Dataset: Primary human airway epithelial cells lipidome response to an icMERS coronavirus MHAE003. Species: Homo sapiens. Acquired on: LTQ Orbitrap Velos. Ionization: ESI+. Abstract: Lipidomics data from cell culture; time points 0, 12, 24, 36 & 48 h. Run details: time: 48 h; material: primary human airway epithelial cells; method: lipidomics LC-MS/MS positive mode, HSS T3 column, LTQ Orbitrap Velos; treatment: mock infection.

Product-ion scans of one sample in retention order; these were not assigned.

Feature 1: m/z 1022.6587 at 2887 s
292.237   5
313.808   11
345.258   6
469.357   6
518.610   100
519.720   8
536.605   39
570.054   6
627.473   6
679.726   6
680.691   15
689.790   11
693.919   6
698.670   17
702.732   10
750.674   7
797.896   8
837.866   7
842.519   6
859.938   16
860.805   46
874.809   5
879.811   6
883.172   9
900.808   7
903.708   15
910.016   12
937.624   11
962.695   7
976.918   7
981.977   11
986.926   10
990.601   5
1004.742   57
1005.676   16
1019.479   9

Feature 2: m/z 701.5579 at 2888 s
184.061   100
340.166   1
517.630   2
518.724   2
641.486   11
642.524   7
643.563   1
683.680   14

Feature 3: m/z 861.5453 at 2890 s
299.109   12
385.475   7
479.111   17
481.481   8
483.324   7
497.294   51
501.419   24
505.505   13
519.577   11
549.507   7
575.678   16
579.469   17
581.408   25
591.665   10
599.732   7
601.663   100
607.375   7
676.755   9
699.767   8
703.854   10
729.675   7
748.702   9
750.652   11
761.784   11
776.743   12
787.508   19
801.641   19
802.695   24
803.749   15
811.784   7
815.183   8
820.186   9
825.706   10
843.143   19
843.820   94
844.821   19

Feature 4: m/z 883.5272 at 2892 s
265.051   2
282.999   80
283.863   2
601.597   38
603.110   1
621.594   3
622.603   7
623.615   100
624.411   2
641.641   7
865.773   2

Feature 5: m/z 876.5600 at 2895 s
210.140   6
300.955   9
302.107   8
433.456   7
494.474   6
559.781   7
575.635   25
592.585   7
616.738   23
655.957   7
690.187   6
691.903   25
705.134   7
721.705   6
726.790   22
744.926   9
750.065   11
758.806   6
759.709   6
760.862   9
762.707   8
764.637   6
775.731   6
791.653   77
794.779   7
795.917   19
816.723   26
817.919   8
819.036   33
823.816   13
840.947   14
841.793   9
842.974   10
856.801   13
858.846   100
859.839   25

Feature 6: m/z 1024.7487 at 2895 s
95.085   2
99.044   3
109.101   1
111.044   3
125.059   1
133.086   1
155.070   2
227.200   97
255.231   77
283.263   100
309.279   1

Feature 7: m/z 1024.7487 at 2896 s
227.245   40
255.245   42
256.021   1
283.303   100
359.303   1
415.329   1
487.513   2
515.470   1
543.599   2
559.522   1
587.472   1
1007.781   15

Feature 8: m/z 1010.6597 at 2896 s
386.120   4
506.658   21
548.721   2
601.548   4
625.638   3
627.979   3
639.611   4
646.619   3
668.682   6
686.471   4
727.503   3
750.755   3
761.783   3
803.709   3
804.608   3
807.746   3
822.783   2
830.911   12
843.794   3
848.526   7
855.044   4
872.114   4
891.727   4
892.545   4
923.557   3
924.481   4
925.442   3
926.055   3
933.336   4
934.923   2
936.964   2
950.896   6
975.066   4
978.834   4
992.801   100
994.022   3

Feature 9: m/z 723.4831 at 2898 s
106.942   3
116.068   3
146.981   14
175.935   4
184.073   86
185.077   12
201.904   3
206.038   4
223.847   3
300.981   3
309.275   5
362.920   4
385.215   3
444.361   4
525.117   4
540.474   100
664.465   38

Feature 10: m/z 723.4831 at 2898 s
184.088   13
185.100   3
210.224   2
309.385   4
333.360   2
340.393   2
341.396   1
390.402   7
391.364   3
476.544   2
505.389   1
508.769   1
538.653   2
540.637   4
582.615   1
596.588   2
599.812   1
601.336   1
609.510   2
625.812   1
638.782   1
647.632   3
648.675   1
649.705   2
662.712   2
663.755   10
664.556   100
665.379   10
666.471   3
677.641   2
687.746   1
691.726   1
704.824   7
705.658   22
706.665   8
713.792   1

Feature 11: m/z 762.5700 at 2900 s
184.050   16
339.298   1
475.436   2
476.471   4
575.634   14
576.634   20
577.609   100
578.592   2
603.646   2
621.638   25
626.828   1
675.569   4
701.990   1
702.842   2
703.634   4
704.675   7
719.560   2
744.088   2
744.737   6
745.715   2

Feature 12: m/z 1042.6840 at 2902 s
498.487   2
538.625   14
556.647   100
557.399   3
718.624   19
820.704   1
821.659   3
862.751   2
880.703   36
895.752   2
951.086   1
951.849   14
1025.009   6

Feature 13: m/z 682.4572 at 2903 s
344.958   9
379.225   6
397.427   5
398.480   5
409.409   5
430.228   5
441.381   7
476.473   8
488.474   10
496.531   5
502.681   8
526.528   10
527.473   16
535.981   7
541.637   16
548.547   6
554.549   8
562.840   7
570.630   5
580.718   9
592.733   8
595.631   5
606.642   7
622.718   13
623.901   12
624.844   5
626.624   7
627.735   10
636.883   9
639.593   14
645.948   7
647.628   9
651.982   5
663.872   9
664.946   100
665.731   54

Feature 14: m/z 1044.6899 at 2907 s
434.263   2
499.319   2
520.667   1
521.653   3
538.553   9
539.686   15
540.726   11
556.659   51
557.609   91
558.655   100
559.437   3
700.928   1
702.281   4
718.693   4
719.689   18
720.660   36
770.611   3
822.684   2
823.866   3
879.950   2
880.825   11
881.847   29
882.757   75
883.723   6
897.439   5
953.183   5
953.791   12
974.088   1
981.951   2
985.345   3
1008.925   1
1009.956   2
1018.206   3
1026.079   6
1026.922   12
1029.091   1

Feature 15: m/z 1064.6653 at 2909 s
527.288   4
902.811   100
903.862   45

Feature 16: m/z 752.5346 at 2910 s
184.031   100
184.827   6
227.275   3
363.419   14
364.374   3
388.353   2
389.263   2
390.341   25
486.451   1
534.546   2
567.681   2
568.629   3
569.537   4
572.827   2
608.841   2
609.590   3
611.694   9
619.834   1
622.546   2
647.540   10
654.485   2
665.572   14
676.754   2
677.748   1
691.715   3
692.580   19
693.585   24
694.577   7
696.656   2
716.709   3
720.027   2
720.769   2
733.803   2
734.663   24
735.560   6
736.224   3

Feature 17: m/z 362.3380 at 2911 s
107.046   5
125.102   8
127.017   9
134.864   7
138.152   9
139.105   10
150.990   7
152.093   16
159.085   6
165.207   25
166.094   5
169.026   10
185.142   7
190.193   9
201.192   6
211.233   7
219.280   8
221.030   7
221.861   10
232.273   6
245.262   8
265.228   6
286.267   6
287.274   15
297.272   6
299.263   7
303.298   7
305.331   11
306.269   18
307.164   26
326.990   24
330.276   10
343.764   43
344.396   100
345.240   31
353.931   7

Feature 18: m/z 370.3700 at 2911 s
95.085   1
109.101   1
123.117   1
298.309   2
300.289   2
300.325   3
311.313   2
312.317   2
312.362   2
326.342   1
339.325   100
340.358   1
370.367   54

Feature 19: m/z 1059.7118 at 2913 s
310.334   56
323.342   46
339.020   54
433.444   40
440.326   70
483.241   26
498.204   26
499.180   33
528.502   47
571.672   34
615.632   25
637.539   26
661.443   37
683.809   39
704.596   60
709.783   26
722.560   43
726.625   82
803.660   37
839.929   24
875.725   36
887.888   34
902.930   26
913.736   32
921.128   43
941.920   24
968.811   40
987.729   40
999.954   57
1001.060   40
1001.744   51
1006.237   51
1019.353   25
1023.750   34
1028.617   50
1042.060   100

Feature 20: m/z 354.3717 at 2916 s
98.121   1
103.115   100
112.095   2
125.114   1
175.065   60
256.315   6
269.270   1
294.365   2
296.363   1
318.363   9
336.368   33
337.204   40

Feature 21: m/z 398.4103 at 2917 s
97.101   5
103.074   3
109.101   3
111.117   5
127.905   2
143.986   2
154.129   2
282.318   5
296.348   2
298.311   4
300.327   4
312.362   11
336.360   3
338.376   43
352.378   2
354.372   19
356.388   100
368.388   16
370.405   3
380.387   92
390.054   3
393.669   3

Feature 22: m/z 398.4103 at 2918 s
85.095   1
97.093   3
103.113   3
113.119   3
128.105   2
139.137   2
147.017   2
176.008   1
199.187   2
227.229   4
229.220   2
245.137   3
270.241   2
271.257   1
272.265   2
273.191   2
296.344   2
299.301   31
309.222   7
310.166   3
324.374   4
337.249   7
341.162   2
342.680   2
344.312   2
355.432   4
356.392   100
358.188   1
366.391   6
367.433   3
369.429   4
381.363   48
382.301   2

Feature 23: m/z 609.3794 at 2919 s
97.075   41
140.144   57
171.060   45
179.009   43
184.073   100
321.327   50
479.232   87
497.235   98
535.290   66
549.489   53
591.367   67

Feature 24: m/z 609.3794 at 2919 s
223.175   3
253.285   3
312.358   3
352.358   5
385.455   3
416.154   4
433.499   3
477.470   8
479.049   4
483.272   3
487.691   3
495.476   3
497.504   9
503.778   3
504.571   7
509.570   5
517.661   4
521.431   4
533.260   4
534.528   5
535.451   17
548.620   18
549.646   17
550.588   4
551.666   28
552.469   36
553.504   87
554.507   3
563.637   4
573.419   7
574.561   9
576.641   3
577.635   9
590.692   48
591.571   100
592.583   24

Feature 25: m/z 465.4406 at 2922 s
99.063   7
109.134   2
123.059   7
137.076   4
138.071   3
139.056   3
140.076   11
151.140   3
155.072   19
179.163   4
193.234   2
228.203   2
236.175   43
237.184   29
254.287   4
255.195   2
264.235   3
324.388   11
325.276   13
326.312   3
363.358   2
391.448   3
392.426   7
393.438   8
405.447   3
406.291   2
407.408   3
409.385   58
419.408   6
429.504   8
433.410   11
434.431   2
446.480   25
447.487   100
448.448   13
450.690   2

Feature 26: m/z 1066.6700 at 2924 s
902.826   15
903.812   100
904.792   47
905.800   7

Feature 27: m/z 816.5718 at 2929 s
184.066   11
321.959   8
461.376   6
475.157   6
518.180   5
528.659   6
533.657   7
547.643   6
556.609   8
562.457   7
590.659   7
591.434   8
631.682   100
643.371   5
649.790   5
654.587   5
661.839   6
662.849   5
675.807   11
697.498   7
704.822   7
711.587   5
728.581   5
729.702   20
740.616   9
741.587   6
742.608   6
757.346   21
758.795   26
760.635   8
778.705   5
780.755   6
784.568   22
786.656   8
798.807   84
799.727   46

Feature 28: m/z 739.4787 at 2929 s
94.979   2
95.085   2
98.983   2
124.999   3
184.073   100
185.076   21
186.077   8
252.852   2
262.755   1
276.927   1
368.958   1
459.246   4
516.096   1
547.362   1
598.464   1

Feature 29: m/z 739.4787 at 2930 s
184.060   100
185.037   15
186.046   14
256.236   5
365.401   5
377.294   15
412.266   5
433.316   4
435.203   4
459.266   22
500.472   9
502.436   4
538.576   6
549.516   4
557.767   4
581.596   8
582.539   5
598.475   10
599.679   28
608.843   4
625.455   7
628.754   4
641.680   5
642.769   8
653.531   5
664.706   10
676.646   4
680.133   12
681.220   42
682.306   12
684.552   6
696.683   5
708.913   6
721.746   16
722.686   43
723.557   17

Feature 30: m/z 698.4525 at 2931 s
311.385   2
362.286   8
364.417   2
385.459   5
388.395   5
557.695   1
581.684   1
586.681   3
599.693   2
600.729   1
603.335   3
622.729   1
638.528   17
639.597   12
640.668   4
641.696   2
642.582   3
662.821   1
668.270   3
679.741   5
680.765   13
681.581   100
682.609   2
689.769   1

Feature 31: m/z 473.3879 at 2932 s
109.101   1
135.080   1
149.059   1
187.111   1
193.122   1
202.122   1
220.133   1
356.387   1
361.192   1
417.222   1
426.372   1
454.403   1
455.410   1
473.387   100

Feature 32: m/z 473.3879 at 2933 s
193.132   8
221.230   7
361.402   10
405.464   8
417.337   88
454.549   34
455.483   100
456.509   15

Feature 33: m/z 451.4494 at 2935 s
95.118   3
109.086   9
111.134   6
123.099   10
125.059   9
129.078   5
137.085   6
139.185   3
151.189   14
165.204   7
179.177   6
191.231   3
193.177   12
205.154   2
207.160   4
221.248   3
249.157   3
267.208   2
281.206   2
309.329   4
317.340   2
335.348   4
349.343   4
363.396   2
377.224   3
378.413   2
379.428   6
391.382   4
395.327   3
405.420   3
407.448   3
415.455   16
419.447   8
432.476   6
433.507   100
434.464   12

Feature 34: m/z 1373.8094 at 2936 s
518.452   18
581.311   10
667.612   6
697.890   5
700.007   13
704.682   41
801.537   8
884.620   23
903.743   20
929.641   6
963.472   15
1016.727   14
1035.379   66
1043.874   14
1080.900   14
1119.811   17
1174.098   20
1317.683   24
1356.264   100

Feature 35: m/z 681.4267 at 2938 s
184.073   32
185.076   14
186.077   12
187.081   2
340.319   2
341.325   3
399.134   2
439.203   4
455.200   1
457.177   10
479.234   5
481.212   12
495.266   11
513.239   100
535.296   21
537.275   25
551.270   1
551.338   2
569.301   80
591.358   23
593.338   18
607.348   1
625.363   21
647.421   16
649.403   2
681.424   3

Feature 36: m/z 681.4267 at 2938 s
184.038   2
569.418   16
591.580   3
625.417   100
626.134   4
647.520   12

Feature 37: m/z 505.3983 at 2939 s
107.051   1
123.161   3
137.143   2
151.076   2
181.067   3
193.144   1
205.217   2
209.008   2
235.101   2
249.293   2
281.175   2
283.069   2
296.250   3
321.370   2
333.386   1
337.404   2
351.358   1
360.436   2
361.368   2
377.371   4
379.345   2
391.483   4
403.487   4
407.471   4
415.249   2
417.494   3
421.396   3
447.535   11
449.436   15
459.490   7
473.495   4
475.469   2
477.557   3
487.482   100
488.577   6
496.900   7

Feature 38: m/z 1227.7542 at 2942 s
287.152   87
343.421   61
369.434   27
370.395   38
393.086   21
439.313   19
615.770   40
652.641   52
663.770   28
664.639   53
667.189   23
684.519   77
689.438   70
697.528   40
728.841   52
751.782   49
793.957   45
858.874   42
879.798   44
897.668   99
902.215   46
935.454   46
942.370   21
971.796   18
1036.297   100
1042.881   58
1061.844   36
1079.929   44
1086.395   31
1088.375   18
1116.079   43
1118.293   33
1148.314   38
1165.311   31
1210.394   34
1211.051   71

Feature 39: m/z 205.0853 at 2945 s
103.074   15
104.120   11
117.099   30
123.072   35
127.955   5
135.176   49
135.830   12
145.166   25
148.106   11
158.075   8
160.200   7
161.102   8
163.005   100
188.233   40
195.797   47

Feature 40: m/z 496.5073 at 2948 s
197.172   1
283.302   2
381.456   1
423.145   1
438.528   2
440.406   4
441.333   2
443.535   2
450.701   2
451.455   2
465.490   1
468.800   1
477.842   2
479.562   100
488.104   3
